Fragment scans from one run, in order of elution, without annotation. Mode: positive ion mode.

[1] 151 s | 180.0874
104.011 294
113.963 507
115.964 723
116.072 621
116.972 316
120.081 324
122.020 523
125.986 941
129.019 350
130.160 338
132.003 645
136.080 292
138.025 370
150.013 999
152.059 376
180.087 658

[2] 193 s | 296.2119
158.118 144
238.172 45
296.212 999

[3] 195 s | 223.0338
118.066 101
125.029 68
207.003 525
208.011 392
209.011 158
223.033 999

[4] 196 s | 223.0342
118.063 55
207.003 813
208.008 523
209.007 81
210.006 61
223.034 999

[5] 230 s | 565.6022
102.057 33
104.055 44
120.080 37
129.102 219
130.087 36
130.103 35
147.113 34
185.092 44
193.135 31
201.084 58
213.086 90
214.086 33
215.134 58
226.118 117
240.130 85
244.124 87
262.138 104
341.179 33
369.188 52
387.193 31
405.215 32
409.206 81
410.209 37
411.190 40
537.297 56
559.598 33
559.924 30
565.603 999

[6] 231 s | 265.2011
126.088 101
161.134 47
173.133 53
198.155 167
199.154 80
205.163 82
206.167 75
207.158 60
235.170 191
244.177 489
245.180 82
256.191 56
265.201 999

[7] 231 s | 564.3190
102.057 104
104.056 121
129.102 999
130.049 163
130.085 183
147.111 144
171.072 98
185.091 228
201.085 106
209.087 127
213.086 333
215.136 317
226.117 286
227.123 101
240.132 320
243.133 101
244.130 253
262.139 345
344.125 113
374.174 108
387.202 137
405.209 157
409.208 312
411.193 143
415.162 119
447.154 160
492.288 96
559.595 103

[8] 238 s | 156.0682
88.030 48
100.031 30
102.042 30
114.040 65
115.048 85
121.047 64
122.055 61
128.063 29
130.069 51
156.068 999

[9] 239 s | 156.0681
96.030 83
102.042 78
109.044 148
114.038 74
115.048 100
121.046 89
122.055 135
127.046 72
130.073 108
154.063 62
156.069 999

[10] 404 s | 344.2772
285.200 103
344.276 999

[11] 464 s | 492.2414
98.985 10
104.109 286
105.111 15
125.000 101
166.063 31
184.072 999
185.073 10
258.109 37
313.276 55
449.192 12
463.761 10
472.768 23
478.326 73

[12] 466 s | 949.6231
104.108 148
184.072 316
185.074 98
459.243 156
478.327 63
479.336 52
496.338 999
497.343 286
498.341 101
518.314 491
519.328 195

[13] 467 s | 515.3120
104.108 228
146.981 171
176.992 18
313.270 188
314.273 26
335.251 19
415.221 36
459.247 999
460.254 79
461.251 18
487.266 35
515.312 61

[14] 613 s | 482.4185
144.100 47
283.188 45
480.408 130
482.421 999

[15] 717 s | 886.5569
283.016 98
389.297 48
622.492 40
625.509 62
626.517 36
627.529 41
722.551 36
882.517 58
883.509 58
884.607 999

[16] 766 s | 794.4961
109.101 39
135.118 42
146.982 45
184.075 42
195.001 74
198.968 61
339.287 999
340.289 228
341.289 54
437.200 33
459.252 83
601.516 48
602.528 91
603.532 68
604.521 31
726.502 65
791.488 36
794.496 96

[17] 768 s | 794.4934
146.982 121
184.077 92
195.002 96
339.285 999
340.290 380
341.292 63
437.213 84
459.249 124
522.446 68
543.444 93
601.514 153
602.520 55
603.528 87
726.511 86
727.489 85
791.478 87
792.487 69

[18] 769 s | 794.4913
120.966 92
135.116 41
146.979 55
184.072 83
195.002 178
247.242 52
339.287 999
340.290 205
341.295 74
437.203 100
459.245 99
521.440 40
601.518 74
602.520 70
603.532 71
727.499 42
792.468 56
794.502 125

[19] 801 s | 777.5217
104.110 11
124.999 30
184.073 999
185.075 30
777.521 11

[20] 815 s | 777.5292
146.979 47
184.073 999
185.074 45
385.278 26
593.458 28
645.482 27
726.489 30
753.539 36
774.554 34

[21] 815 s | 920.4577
200.946 420
528.255 411
677.984 535
784.483 999
785.477 738
789.985 513
920.461 672

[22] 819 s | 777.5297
146.984 50
184.072 999
185.075 46
378.928 32
385.273 82
386.267 26
593.454 26
646.471 30
753.519 36
774.542 52
775.546 33
777.532 24

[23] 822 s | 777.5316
146.978 39
184.072 999
185.072 52
200.953 34
385.279 49
390.275 52
593.461 52
603.536 48
726.504 35
727.505 31
774.535 82
775.548 73

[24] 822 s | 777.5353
184.072 999
185.076 124
226.948 30
385.268 65
386.263 39
390.271 33
391.269 39
645.474 45
752.529 59
774.546 49
775.550 72

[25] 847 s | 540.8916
200.952 174
236.240 58
252.265 178
253.268 43
264.267 999
265.269 348
266.275 44
282.278 239
283.277 65
284.289 47
336.928 131
490.510 75
491.508 47
502.498 47
520.507 399
521.507 277
522.508 135

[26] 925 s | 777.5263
146.982 94
184.072 999
185.076 84
573.477 58
593.452 38
595.469 122
596.455 105
719.454 43
775.561 49

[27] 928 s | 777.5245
146.980 86
184.072 999
185.079 26
439.220 25
573.488 31
595.468 46
596.478 24
717.436 22
719.449 60
720.473 23
777.518 69

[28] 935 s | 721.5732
105.069 65
117.073 72
119.088 94
121.100 108
133.100 52
147.111 56
175.149 57
184.072 650
185.074 83
203.178 84
266.283 226
269.225 155
279.270 100
361.273 999
362.273 132
364.260 506
365.261 129
438.293 83
484.281 192
521.449 48
542.493 77
582.884 53
583.506 357
584.502 131
719.572 238
721.581 82

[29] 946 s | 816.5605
146.983 150
184.073 999
185.080 56
547.468 67
645.502 56
756.550 78
804.545 51
806.562 63
813.697 58
816.568 143

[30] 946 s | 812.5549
124.998 39
146.979 44
184.072 999
185.076 127
186.077 70
207.999 23
625.512 45
756.539 29
805.541 23
808.577 255
809.587 206
810.589 77
812.550 45

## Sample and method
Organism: Homo sapiens
Mass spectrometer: maXis
Material: lung tissue
Extract: ethyl acetate:methanol:water 2:2:1
Clinical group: cystic fibrosis
Project: Cystic Fibrosis Human lung tissue
MassIVE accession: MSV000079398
